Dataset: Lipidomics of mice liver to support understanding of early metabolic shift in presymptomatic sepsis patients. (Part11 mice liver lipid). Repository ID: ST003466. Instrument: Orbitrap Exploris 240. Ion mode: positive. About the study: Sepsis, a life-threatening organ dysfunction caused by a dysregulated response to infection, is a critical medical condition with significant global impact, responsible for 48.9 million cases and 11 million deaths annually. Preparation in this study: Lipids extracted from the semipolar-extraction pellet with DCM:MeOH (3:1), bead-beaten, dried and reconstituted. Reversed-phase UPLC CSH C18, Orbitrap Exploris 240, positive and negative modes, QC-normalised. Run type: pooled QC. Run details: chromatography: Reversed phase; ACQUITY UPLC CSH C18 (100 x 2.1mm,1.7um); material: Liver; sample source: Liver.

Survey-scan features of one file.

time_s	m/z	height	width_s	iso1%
236	744.224	1.8e6	5	62
236	716.193	1.6e6	7	65
236	214.918	3.5e5	31	-
237	653.124	3.9e5	10	-
238	282.905	4.5e5	52	-
239	595.134	4.8e5	3	-
240	612.164	1.1e6	6	56
241	513.349	4.3e5	3	-
241	730.209	3.7e5	3	-
242	669.154	3.5e6	3	66
242	709.147	3.0e6	4	64
242	760.254	2.6e6	4	70
242	746.238	2.4e6	4	65
242	850.178	1.8e6	4	82
242	725.120	1.4e6	4	66
242	805.121	7.0e5	4	-
242	806.121	6.4e5	4	78
242	864.194	6.0e5	4	77
242	586.438	5.6e5	4	38
242	878.210	4.9e5	5	72
242	836.543	1.7e6	5	50
244	656.226	2.4e6	5	64
244	429.089	8.9e5	5	35
244	566.212	4.3e5	5	-
244	538.181	4.3e6	6	51
244	598.147	1.7e6	5	-
244	880.261	5.1e5	4	76
245	852.230	4.0e6	4	72
245	664.286	1.6e6	4	58
246	708.209	5.5e5	7	-
246	614.163	4.7e5	5	-
246	729.225	3.6e5	5	-
246	732.244	4.9e6	4	50
246	505.086	4.4e6	4	48
246	707.169	3.9e6	5	60
246	723.142	3.3e6	5	67
246	685.185	2.8e6	4	62
246	577.127	2.5e6	4	-
246	489.055	1.9e6	4	41
246	758.276	1.7e6	5	-
246	578.127	1.5e6	4	52
246	759.276	1.4e6	3	56
246	716.228	8.7e5	4	64
246	684.202	5.9e5	7	-
246	606.476	5.8e5	3	-
246	431.068	3.6e5	5	-
246	639.182	3.6e5	3	-
247	445.120	2.6e6	6	43
247	746.260	1.3e6	5	-
247	637.184	8.8e5	4	-
247	419.316	5.8e5	16	-
248	650.126	5.9e5	11	-
248	672.131	3.5e5	7	-
248	371.101	4.8e6	5	39
248	638.271	3.1e6	4	59
248	299.062	2.4e6	5	20
248	597.173	1.7e6	4	-
248	610.239	9.1e5	4	51
248	223.060	8.7e5	3	-
248	600.146	8.0e5	8	54
248	281.053	7.1e5	4	-
248	223.067	6.2e5	3	-
248	601.180	6.1e5	4	-
248	225.043	4.7e5	5	-
248	227.450	4.3e5	5	-
248	602.181	4.1e5	4	-
248	359.028	4.0e5	5	-
249	503.107	3.9e6	5	51
249	617.153	2.4e6	4	39
249	203.086	1.3e6	5	-
249	633.150	1.2e6	7	63
249	623.236	1.0e6	3	-
249	209.102	9.8e5	5	-
249	536.165	7.7e5	5	-
249	579.197	6.5e5	5	-
249	415.037	5.6e5	5	-
249	622.238	5.5e5	4	-
249	581.199	4.8e5	4	-
249	492.405	4.2e5	16	-
249	659.224	4.1e5	6	-
250	652.285	7.7e5	5	49
250	1006.767	3.5e5	4	-
250	822.146	5.2e6	5	74
250	503.887	1.9e6	4	64
250	878.209	5.3e5	4	79
251	850.178	9.4e5	3	81
251	649.124	8.8e5	12	-
251	865.195	3.6e5	3	-
252	431.068	3.3e5	7	45
254	852.230	2.4e6	5	84
255	685.187	3.4e6	5	68
255	758.276	2.2e6	5	69
255	707.169	2.1e6	4	67
255	723.143	1.9e6	4	65
255	744.261	1.6e6	5	-
255	505.087	1.5e6	5	45
255	521.117	6.2e5	5	55
255	747.261	3.6e5	5	47
257	538.181	3.8e6	5	50
257	431.105	5.1e5	5	-
257	566.212	5.9e5	4	46
259	598.149	1.2e6	5	62
259	576.466	3.6e5	4	-
260	726.531	9.4e5	4	44
260	670.468	8.1e5	5	52
260	926.250	6.5e5	6	86
260	698.499	4.1e5	4	49
261	764.270	4.4e5	7	-
261	711.112	4.3e5	6	-
261	764.106	3.6e5	5	-
261	850.179	1.7e6	5	74
261	788.196	1.6e6	8	77
261	878.210	6.2e5	6	63
261	864.194	5.4e5	5	75
261	778.195	4.2e5	7	-
262	714.250	2.2e6	5	73
262	821.242	8.2e5	7	-
262	313.114	4.0e5	4	-
263	852.230	1.9e6	5	-
263	300.145	4.7e5	52	-
263	804.227	4.5e6	7	67
263	727.143	3.5e6	8	69
263	767.135	2.0e6	4	70
263	853.231	1.8e6	5	83
263	429.089	1.2e6	13	46
263	776.195	7.9e5	6	55
264	818.242	2.6e6	7	-
264	819.243	2.1e6	7	69
264	745.154	1.0e6	5	50
264	503.887	7.2e5	6	87
264	822.239	5.5e5	7	43
265	780.191	1.5e6	5	69
265	788.543	6.1e5	5	56
265	836.253	4.0e5	6	-
265	837.253	3.9e5	5	67
265	632.225	3.3e5	6	61
265	758.276	2.2e6	6	74
265	778.539	3.3e5	5	-
266	801.076	3.6e5	5	45
267	355.070	2.1e6	5	33
267	239.095	1.6e6	5	-
267	535.170	1.4e6	9	55
267	223.067	5.2e5	5	-
267	553.141	4.1e5	3	-
267	223.059	3.8e5	3	-
267	580.228	3.3e6	5	48
267	972.163	2.7e6	9	97
267	221.084	1.2e6	5	-
267	1028.226	8.3e5	9	88
267	594.244	3.3e5	5	-
268	573.126	5.4e5	5	43
269	431.068	8.0e5	6	42
269	926.249	6.0e5	5	83
269	422.399	6.1e5	4	29
269	620.491	3.8e5	4	-
270	801.552	4.4e6	5	52
270	822.481	3.7e6	5	55
270	843.599	5.0e5	3	-
270	829.583	1.4e6	5	67
270	714.249	1.1e6	5	-
270	715.251	8.5e5	5	65
272	751.618	1.4e6	4	58
272	1000.194	6.2e5	9	-
272	202.078	4.9e6	5	12
272	299.062	3.0e6	5	20
272	836.200	1.0e6	5	75
272	376.313	1.0e6	5	50
272	1001.194	7.2e5	5	72
272	373.081	5.8e5	5	-
272	638.178	5.4e5	5	-
272	639.179	4.7e5	4	-
272	227.451	3.3e5	3	-
273	297.082	1.9e6	5	27
273	654.209	1.6e6	5	54
273	613.098	1.5e6	5	64
273	613.111	1.4e6	4	-
273	203.086	9.5e5	5	-
273	633.092	9.4e5	4	49
273	225.043	3.7e5	5	-
273	823.605	3.7e5	4	-
274	627.180	5.3e5	5	-
274	281.052	5.2e5	5	-
274	897.165	3.4e5	10	91
274	896.165	3.7e5	11	-
275	626.180	6.8e5	5	-
275	778.539	4.7e5	7	-
276	554.442	1.9e6	5	32
276	778.210	1.2e6	5	66
276	806.243	1.9e6	6	74
276	783.166	1.2e6	6	70
276	653.124	8.1e5	6	61
276	834.274	5.1e5	9	78
277	743.174	1.7e6	5	72
277	490.233	1.1e6	4	36
277	799.140	6.2e5	6	75
277	820.259	5.7e5	5	72
280	927.249	5.6e5	3	-
281	573.126	9.7e5	2	-
282	580.228	2.8e6	3	42
284	779.156	4.2e6	7	-
